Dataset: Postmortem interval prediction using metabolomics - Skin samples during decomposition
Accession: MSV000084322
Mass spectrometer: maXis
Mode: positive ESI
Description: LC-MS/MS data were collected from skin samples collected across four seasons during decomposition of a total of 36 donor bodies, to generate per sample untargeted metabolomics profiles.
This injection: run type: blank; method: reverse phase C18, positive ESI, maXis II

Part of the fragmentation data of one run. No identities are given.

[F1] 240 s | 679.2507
{337.1039, 505};
{338.1090, 147};
{365.0470, 62};
{365.1382, 1000};
{366.1434, 250}

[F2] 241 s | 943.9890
{164.9127, 87};
{267.0518, 99};
{313.0442, 177};
{339.1945, 90};
{376.0338, 180};
{397.0848, 32};
{488.4184, 35};
{495.0333, 96};
{534.9333, 134};
{547.0988, 78};
{565.9833, 78};
{579.0773, 105};
{592.2021, 87};
{626.9769, 119};
{630.8976, 96};
{663.3252, 84};
{663.3757, 49};
{755.2976, 81};
{789.9803, 105};
{819.1838, 78};
{825.1470, 81};
{901.9651, 93};
{902.0131, 157};
{905.1996, 125};
{943.9799, 1000}

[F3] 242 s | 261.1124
{184.1142, 52};
{210.1617, 20};
{219.0963, 83};
{225.1445, 56};
{230.0288, 88};
{243.1984, 66};
{245.1100, 99};
{245.1781, 104};
{259.1287, 74};
{261.1132, 1000}

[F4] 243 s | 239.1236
{81.0679, 68};
{87.0237, 190};
{91.0523, 266};
{95.0789, 190};
{105.0242, 335};
{163.0763, 1000};
{163.9415, 49};
{164.0720, 319};
{199.0809, 145}

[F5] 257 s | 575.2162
{102.9995, 178};
{149.0543, 98};
{199.1011, 171};
{234.0553, 159};
{234.0901, 282};
{261.0650, 95};
{261.0992, 209};
{262.0853, 213};
{262.1198, 168};
{265.1113, 121};
{295.0731, 105};
{336.9666, 136};
{337.1074, 1000};
{337.2109, 184};
{338.1214, 111};
{339.2001, 152};
{352.9190, 140};
{365.1322, 844};
{366.1116, 381};
{367.1272, 156};
{368.1470, 197};
{405.2232, 140};
{443.9674, 168};
{523.8322, 98};
{526.1423, 98};
{541.1490, 203};
{573.2645, 117};
{573.3638, 130}

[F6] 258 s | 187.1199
{128.9306, 107};
{163.1147, 206};
{164.1150, 203};
{187.1220, 1000}

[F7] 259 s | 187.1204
{127.1107, 184};
{150.9872, 173};
{163.1205, 133};
{181.1036, 136};
{181.1240, 456};
{187.1202, 1000}

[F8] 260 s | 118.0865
{101.0275, 214};
{113.9643, 214};
{118.0882, 1000}

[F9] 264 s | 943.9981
{229.1264, 112};
{275.2015, 53};
{337.0669, 112};
{337.1104, 46};
{392.8450, 74};
{394.0866, 33};
{417.1220, 76};
{419.1129, 69};
{429.1261, 69};
{445.1939, 72};
{547.3104, 64};
{563.1509, 82};
{565.9752, 76};
{576.8495, 57};
{589.2496, 81};
{597.1100, 84};
{657.9998, 72};
{663.2471, 58};
{663.3065, 48};
{711.3693, 26};
{714.8483, 38};
{889.3060, 41};
{943.9937, 1000}

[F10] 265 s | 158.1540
{97.0689, 62};
{105.0293, 96};
{141.0952, 139};
{153.9574, 114};
{158.1517, 1000}

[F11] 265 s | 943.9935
{101.9292, 97};
{233.0796, 97};
{337.0968, 171};
{373.0755, 193};
{438.0739, 164};
{456.1439, 93};
{507.5047, 230};
{507.9448, 67};
{538.2881, 175};
{550.2885, 130};
{598.0115, 93};
{615.0184, 100};
{661.3316, 82};
{663.4875, 175};
{777.0781, 130};
{830.8936, 186};
{859.0098, 100};
{897.6539, 141};
{942.4225, 219};
{943.9962, 1000}

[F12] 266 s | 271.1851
{99.0314, 55};
{105.0348, 73};
{149.0526, 62};
{234.0748, 33};
{248.9951, 64};
{253.1699, 57};
{253.2222, 52};
{271.1849, 1000}

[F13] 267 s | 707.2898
{143.0981, 64};
{168.9916, 60};
{295.9445, 48};
{337.0343, 90};
{337.0841, 109};
{338.1090, 113};
{363.0517, 50};
{365.0485, 51};
{365.1345, 1000};
{366.1352, 194};
{391.0619, 60};
{394.2176, 48};
{399.0526, 63};
{408.0614, 47};
{409.0341, 97};
{432.0587, 46};
{434.0081, 66};
{496.1496, 52};
{497.3088, 43};
{539.1785, 45};
{579.9306, 55};
{663.4437, 43}

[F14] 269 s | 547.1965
{160.9857, 59};
{233.0728, 161};
{234.0759, 68};
{245.1042, 75};
{253.9821, 92};
{265.1495, 68};
{267.0577, 44};
{288.9851, 53};
{291.1155, 48};
{293.0630, 44};
{312.0827, 87};
{313.1927, 46};
{336.9548, 61};
{337.1033, 1000};
{338.0513, 56};
{338.1027, 430};
{339.1111, 190};
{339.2023, 59};
{339.8896, 82};
{340.2693, 60};
{366.0350, 66};
{439.9681, 59};
{495.9610, 46}

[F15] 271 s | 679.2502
{337.1013, 456};
{338.1066, 169};
{365.1361, 1000};
{366.1380, 221}

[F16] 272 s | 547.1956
{229.9051, 42};
{232.9979, 54};
{233.0688, 257};
{234.0836, 50};
{247.0911, 52};
{254.9466, 42};
{267.0219, 50};
{307.1574, 50};
{319.8819, 57};
{337.1057, 1000};
{338.0937, 150};
{351.2150, 40};
{365.0481, 53};
{393.0696, 43};
{411.2899, 56};
{443.1848, 57}

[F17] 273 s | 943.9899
{321.1722, 68};
{367.1122, 43};
{382.9275, 88};
{399.0975, 88};
{450.3113, 152};
{495.2143, 57};
{499.1300, 45};
{508.9779, 102};
{537.2241, 55};
{553.2892, 78};
{568.9778, 47};
{591.2831, 53};
{621.9182, 96};
{627.3615, 113};
{663.3956, 131};
{755.2947, 47};
{755.4376, 47};
{856.7082, 61};
{902.0300, 55};
{943.9974, 1000}

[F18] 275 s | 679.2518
{337.1036, 560};
{338.1058, 102};
{365.0213, 41};
{365.0547, 62};
{365.1361, 1000};
{366.1397, 179}

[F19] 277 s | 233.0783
{105.0184, 73};
{143.9734, 45};
{215.0149, 58};
{229.9806, 91};
{233.0770, 1000}

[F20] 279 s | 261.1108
{227.0687, 234};
{252.0603, 144};
{261.1144, 1000}

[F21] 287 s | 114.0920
{113.9643, 231};
{114.0030, 50};
{114.0582, 231};
{114.0932, 1000}

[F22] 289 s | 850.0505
{175.9557, 45};
{231.0698, 60};
{246.9252, 51};
{247.9304, 56};
{328.9639, 59};
{359.9052, 45};
{543.9119, 45};
{563.9587, 75};
{675.9489, 144};
{807.8054, 49};
{807.8427, 65};
{808.0045, 1000};
{808.9750, 141};
{810.0193, 45};
{850.0493, 400}

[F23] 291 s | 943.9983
{280.9741, 98};
{313.9839, 138};
{323.0231, 109};
{324.1195, 83};
{333.1530, 123};
{347.1330, 116};
{371.0741, 109};
{380.9601, 192};
{431.1024, 145};
{451.1938, 109};
{463.4472, 167};
{463.9909, 141};
{503.1690, 101};
{589.9404, 145};
{607.8741, 138};
{687.1593, 286};
{868.0981, 76};
{885.1260, 87};
{891.0015, 127};
{929.0198, 83};
{943.9929, 1000}

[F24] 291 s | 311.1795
{175.0737, 246};
{176.0865, 257};
{182.8890, 80};
{189.0544, 257};
{191.0876, 257};
{199.0443, 80};
{209.0969, 446};
{209.1216, 1000};
{210.0724, 320};
{210.1126, 423};
{211.0922, 211};
{215.0276, 74};
{221.0782, 228};
{237.1073, 1000};
{238.1155, 411};
{255.1037, 451};
{255.1262, 640};
{256.1212, 223};
{275.1545, 206};
{283.0351, 217};
{293.1836, 223};
{294.0321, 234};
{294.8933, 171};
{309.1267, 405}

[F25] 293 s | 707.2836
{188.2059, 55};
{213.0424, 80};
{285.0137, 82};
{337.1117, 209};
{355.2042, 49};
{365.0164, 76};
{365.0399, 95};
{365.0665, 135};
{365.1389, 1000};
{366.1291, 168};
{366.1504, 207};
{367.1215, 56};
{373.0273, 116};
{391.0195, 65};
{406.9802, 46};
{407.0772, 49};
{408.0680, 92};
{409.0471, 138};
{427.2180, 61};
{435.1249, 68};
{571.0080, 61};
{667.0128, 91}

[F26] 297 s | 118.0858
{118.0231, 219};
{118.0850, 1000};
{118.3766, 28}

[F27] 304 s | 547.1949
{115.9634, 44};
{133.9267, 40};
{212.9825, 69};
{233.0345, 54};
{233.0590, 198};
{233.0800, 262};
{234.1050, 75};
{246.9492, 44};
{258.9110, 44};
{263.0477, 42};
{283.1171, 42};
{336.9692, 74};
{337.0548, 136};
{337.1027, 1000};
{338.0243, 42};
{338.0741, 71};
{338.1064, 380};
{368.9083, 44};
{380.2461, 96};
{407.0397, 42};
{503.1524, 42};
{543.9505, 50}

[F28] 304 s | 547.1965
{172.0210, 76};
{228.9112, 59};
{233.0321, 49};
{233.0708, 200};
{234.0803, 70};
{261.1174, 70};
{334.1952, 51};
{337.0960, 1000};
{338.1036, 292};
{354.2337, 75};
{365.1461, 50};
{469.0498, 58};
{471.0843, 53};
{485.3208, 53};
{509.4693, 83}

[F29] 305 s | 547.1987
{231.0623, 46};
{233.0753, 176};
{234.0718, 74};
{239.9863, 42};
{245.9362, 41};
{249.0402, 46};
{306.8475, 53};
{319.0911, 67};
{337.0506, 75};
{337.1021, 1000};
{338.1042, 278};
{362.0448, 56};
{513.1404, 65};
{545.1880, 77}

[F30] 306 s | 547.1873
{227.0483, 60};
{227.1321, 68};
{227.9109, 77};
{233.0092, 55};
{233.0824, 75};
{247.9003, 83};
{319.9278, 57};
{321.9232, 83};
{325.0104, 51};
{336.1098, 78};
{337.0455, 172};
{337.1009, 1000};
{338.1128, 384};
{339.0976, 57};
{340.0887, 66};
{371.0786, 41};
{388.9738, 60};
{421.9396, 55};
{449.1740, 58};
{476.1512, 75};
{484.9801, 43};
{513.1193, 63}

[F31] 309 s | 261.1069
{121.0604, 780};
{183.1232, 932};
{216.1103, 1000};
{220.9070, 949};
{232.7645, 763};
{246.1066, 966};
{246.1517, 695}

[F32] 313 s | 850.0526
{119.0802, 63};
{236.9578, 64};
{247.9838, 61};
{248.9146, 74};
{258.0425, 67};
{303.0936, 58};
{365.1386, 54};
{388.9124, 86};
{432.2380, 109};
{437.1952, 1000};
{438.1418, 156};
{438.1924, 372};
{441.9148, 57};
{493.1358, 54};
{544.9402, 54};
{561.8705, 56};
{563.9656, 88};
{567.2169, 66};
{651.5350, 79};
{675.9344, 89};
{675.9796, 80};
{676.9476, 96};
{755.0778, 76};
{807.8974, 161};
{807.9994, 835};
{808.9526, 127};
{809.0053, 402};
{809.9795, 74}

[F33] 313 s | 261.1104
{260.2212, 69};
{261.0640, 248};
{261.1095, 1000};
{261.1462, 106}

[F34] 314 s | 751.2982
{124.0132, 94};
{150.0689, 83};
{215.2226, 115};
{246.0459, 92};
{254.9550, 76};
{266.8913, 76};
{283.0830, 102};
{322.1993, 80};
{337.1155, 92};
{354.0896, 71};
{357.2206, 80};
{391.9386, 71};
{402.0297, 88};
{437.1342, 125};
{437.1852, 1000};
{438.1964, 235};
{465.0805, 104};
{467.2517, 97};
{493.1399, 67};
{495.1888, 69};
{519.0209, 64};
{553.4815, 65};
{567.1705, 108};
{579.9568, 65};
{589.1758, 72};
{686.0219, 87};
{711.9509, 297};
{712.9682, 81}

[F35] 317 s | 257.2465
{125.0619, 920};
{125.1018, 1000};
{211.7498, 476};
{217.0376, 619};
{231.0373, 428};
{239.1818, 762}

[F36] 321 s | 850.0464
{192.9492, 51};
{221.1302, 55};
{246.9100, 100};
{266.9201, 77};
{297.9346, 58};
{307.0031, 62};
{329.9891, 60};
{337.1016, 71};
{339.9288, 104};
{342.1599, 61};
{360.9248, 62};
{412.9455, 53};
{431.9282, 71};
{451.9231, 60};
{471.9647, 56};
{523.9413, 60};
{543.9644, 86};
{563.9703, 64};
{575.0329, 66};
{655.9173, 73};
{675.9723, 292};
{695.9767, 84};
{807.7844, 92};
{807.8569, 82};
{808.0001, 1000};
{808.9216, 67};
{809.0123, 258};
{850.0464, 444}

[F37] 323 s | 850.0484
{210.8912, 49};
{212.9133, 47};
{245.9318, 44};
{299.9057, 46};
{299.9324, 71};
{337.1056, 42};
{348.9723, 42};
{349.9961, 46};
{563.9156, 52};
{563.9655, 75};
{675.9584, 111};
{697.3048, 46};
{807.8311, 103};
{808.0067, 1000};
{808.9999, 140};
{810.0166, 59};
{850.0486, 358}

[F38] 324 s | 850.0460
{173.1370, 48};
{175.9809, 46};
{197.1215, 64};
{226.9276, 48};
{227.0031, 53};
{227.8907, 65};
{227.9306, 100};
{228.9082, 54};
{232.9250, 63};
{236.9626, 62};
{245.9364, 105};
{252.7371, 50};
{259.9634, 53};
{285.0512, 46};
{319.9336, 62};
{360.9190, 54};
{431.9322, 69};
{441.9900, 46};
{522.8844, 46};
{523.9562, 65};
{539.2552, 72};
{563.9690, 65};
{676.8169, 47};
{678.9268, 50};
{765.2973, 51};
{807.8989, 196};
{808.0002, 1000};
{809.0001, 231}

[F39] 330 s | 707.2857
{177.0238, 70};
{245.9425, 48};
{337.0911, 56};
{337.1245, 76};
{338.1078, 109};
{362.7411, 42};
{365.0207, 41};
{365.1335, 1000};
{366.0799, 54};
{366.1433, 248};
{371.0366, 41};
{373.0623, 42};
{374.9710, 54};
{389.0484, 44};
{391.0532, 44};
{397.3055, 46};
{407.0340, 44};
{409.0669, 64};
{643.9808, 52}

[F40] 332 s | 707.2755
{98.9602, 44};
{133.9673, 48};
{226.9111, 51};
{244.1115, 55};
{337.0656, 46};
{337.1040, 78};
{338.0981, 60};
{339.1747, 60};
{365.0898, 239};
{365.1370, 1000};
{366.1442, 118};
{394.9798, 59};
{407.0638, 54};
{409.0422, 78};
{427.1453, 43};
{447.9405, 50};
{579.9249, 41};
{661.2985, 45};
{664.0786, 40};
{705.1591, 52}

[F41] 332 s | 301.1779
{100.0791, 60};
{149.0610, 56};
{161.1373, 38};
{165.1710, 43};
{243.0995, 42};
{263.2341, 57};
{297.1101, 113};
{298.0996, 24};
{299.1821, 32};
{299.2376, 81};
{299.2629, 52};
{301.1790, 1000}

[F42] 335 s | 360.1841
{105.0280, 271};
{121.1045, 157};
{150.0605, 182};
{163.0529, 313};
{163.0741, 1000};
{233.0499, 153};
{291.0246, 206};
{301.1601, 149};
{317.1754, 96};
{318.9962, 267};
{320.2065, 167};
{333.2433, 114};
{335.0965, 128};
{335.1547, 107};
{339.0677, 57};
{339.2224, 256};
{354.1918, 178};
{355.2201, 78};
{356.1482, 171}

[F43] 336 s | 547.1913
{149.0491, 52};
{215.0549, 46};
{233.0785, 162};
{234.0842, 140};
{337.0453, 81};
{337.1056, 1000};
{337.2300, 48};
{338.1111, 311};
{339.0828, 89};
{339.1016, 97};
{362.9125, 48};
{389.0932, 52}

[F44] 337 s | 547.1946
{233.0711, 396};
{235.8605, 44};
{238.9657, 87};
{266.9233, 116};
{267.0479, 68};
{323.0103, 80};
{337.0323, 99};
{337.1008, 1000};
{337.1702, 97};
{338.0875, 260};
{339.2245, 42};
{371.2109, 108};
{397.8266, 53};
{437.0516, 138};
{461.9868, 44};
{482.1431, 68};
{487.1176, 116};
{511.9173, 66}

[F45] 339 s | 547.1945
{178.1161, 64};
{181.0426, 81};
{200.0484, 69};
{231.0588, 96};
{233.0792, 166};
{234.0940, 71};
{293.1736, 124};
{309.0236, 89};
{318.9166, 89};
{320.1659, 78};
{337.0055, 64};
{337.0381, 117};
{337.1051, 1000};
{338.0061, 69};
{338.1018, 218};
{338.1101, 228};
{359.2757, 71};
{365.0858, 67};
{371.1942, 46};
{378.1342, 136};
{409.0202, 67};
{453.9641, 103};
{492.2574, 62};
{492.2781, 60};
{509.4926, 85};
{541.4402, 41}

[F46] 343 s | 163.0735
{105.0000, 507};
{105.0331, 1000};
{106.0256, 359};
{107.0842, 430}

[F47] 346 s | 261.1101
{173.9743, 269};
{184.1210, 91};
{201.0833, 269};
{217.0199, 124};
{235.1524, 175};
{261.1089, 1000}

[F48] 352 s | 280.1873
{154.8428, 226};
{165.0832, 234};
{169.1189, 210};
{178.0903, 103};
{224.1333, 306};
{251.1362, 159};
{262.1707, 48};
{278.1932, 198};
{280.1908, 1000}

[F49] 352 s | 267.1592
{151.0789, 62};
{177.0170, 164};
{189.1277, 203};
{205.1306, 137};
{209.0416, 234};
{249.1776, 145};
{265.0816, 234};
{265.2575, 176};
{267.1572, 1000}

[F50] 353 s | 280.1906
{95.0749, 289};
{97.0234, 229};
{109.0920, 303};
{169.1539, 326};
{177.0833, 124};
{190.1693, 119};
{203.1061, 206};
{223.1286, 110};
{224.1314, 1000};
{233.0753, 339};
{236.2382, 50};
{242.2038, 229};
{265.2442, 142}

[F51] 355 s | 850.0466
{227.9303, 79};
{232.9181, 45};
{246.9954, 59};
{251.9306, 46};
{254.9366, 48};
{261.0168, 46};
{276.9622, 54};
{299.8988, 43};
{337.1313, 53};
{339.9124, 67};
{359.9345, 42};
{369.9136, 46};
{391.9344, 42};
{391.9468, 46};
{403.9500, 46};
{432.9590, 42};
{493.8330, 46};
{527.2180, 57};
{543.9438, 70};
{566.9337, 44};
{583.9823, 59};
{675.9796, 108};
{807.7844, 47};
{807.9947, 1000};
{809.0146, 298};
{809.8790, 51};
{810.0576, 56};
{850.0474, 528}
